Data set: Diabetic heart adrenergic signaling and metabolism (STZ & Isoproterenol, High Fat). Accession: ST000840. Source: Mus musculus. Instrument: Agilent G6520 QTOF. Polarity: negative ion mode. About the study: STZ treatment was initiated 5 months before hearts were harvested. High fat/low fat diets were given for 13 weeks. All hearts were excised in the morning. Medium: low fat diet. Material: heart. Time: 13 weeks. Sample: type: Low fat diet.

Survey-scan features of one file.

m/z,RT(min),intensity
137.033,10.89,6.0e3
965.984,10.98,7.2e3
122.965,10.99,6.0e3
146.079,11.06,1.2e4
218.099,11.08,1.9e5
438.163,11.08,5.5e3
445.192,11.08,5.3e3
452.169,11.08,4.5e3
254.075,11.08,4.3e3
276.057,11.08,4.2e3
322.072,11.09,1.6e4
239.110,11.12,4.6e3
309.107,11.17,2.3e4
892.589,11.24,9.4e3
128.033,11.26,6.2e4
150.014,11.27,5.1e3
834.514,11.29,2.6e4
894.578,11.42,4.9e3
836.520,11.46,4.9e3
173.100,11.54,9.8e3
217.079,11.59,1.6e4
762.494,11.62,1.2e4
893.593,11.62,5.5e3
763.497,11.74,6.4e3
108.018,11.85,7.6e3
788.508,11.87,6.6e3
151.023,11.89,1.5e5
225.094,11.90,1.9e4
135.027,12.29,6.8e4
279.048,12.29,1.2e4
245.038,12.47,2.2e4
286.054,12.58,1.4e4
108.900,12.60,4.7e3
166.014,12.60,4.4e3
145.095,12.62,1.7e4
59.013,12.83,8.6e3
220.883,13.00,8.4e3
236.857,13.05,1.1e4
154.917,13.05,4.9e3
324.088,13.36,7.2e3
154.913,13.38,4.3e3
138.938,13.83,4.2e3
167.018,13.84,1.5e4
243.915,13.98,4.3e3
169.983,13.99,3.6e4
154.009,13.99,1.4e4
303.018,14.01,3.3e4
362.956,14.01,6.9e3
325.000,14.01,5.0e3
132.028,14.03,2.8e5
115.002,14.03,1.8e4
287.045,14.03,1.4e4
340.975,14.03,6.9e3
88.039,14.03,5.8e3
114.018,14.04,7.2e3
71.013,14.04,5.3e3
339.015,14.06,9.3e3
376.971,14.06,9.1e3
317.034,14.08,4.1e4
301.060,14.08,1.8e4
354.990,14.08,1.4e4
146.043,14.14,7.0e5
128.033,14.14,9.4e4
331.049,14.14,8.6e4
102.054,14.14,8.3e4
315.075,14.14,3.2e4
369.004,14.14,3.0e4
168.024,14.14,2.5e4
353.030,14.14,2.1e4
575.991,14.14,4.2e3
183.998,14.16,5.3e4
390.986,14.16,1.7e4
406.960,14.16,1.5e4
375.012,14.16,6.3e3
204.000,14.18,4.6e3
241.958,14.21,4.6e3
239.964,14.23,4.8e3
257.929,14.24,5.0e3
220.883,14.36,6.1e3
236.856,14.36,5.0e3
428.018,14.47,6.9e3
487.091,14.47,4.2e3
540.044,14.49,2.5e4
577.999,14.49,5.1e3
239.029,15.14,8.3e3
124.004,15.14,4.5e3
445.045,15.44,2.0e4
168.039,15.73,6.2e3
306.070,15.75,6.6e4
328.051,15.75,4.9e3
344.026,15.78,6.4e3
140.009,16.35,7.7e3
425.072,18.29,8.2e3
318.070,18.49,2.7e4
232.920,18.52,2.4e4
286.906,18.57,8.3e3
208.930,18.60,5.5e3
124.005,18.64,1.3e4
224.019,18.65,3.7e4
613.129,18.82,6.7e3
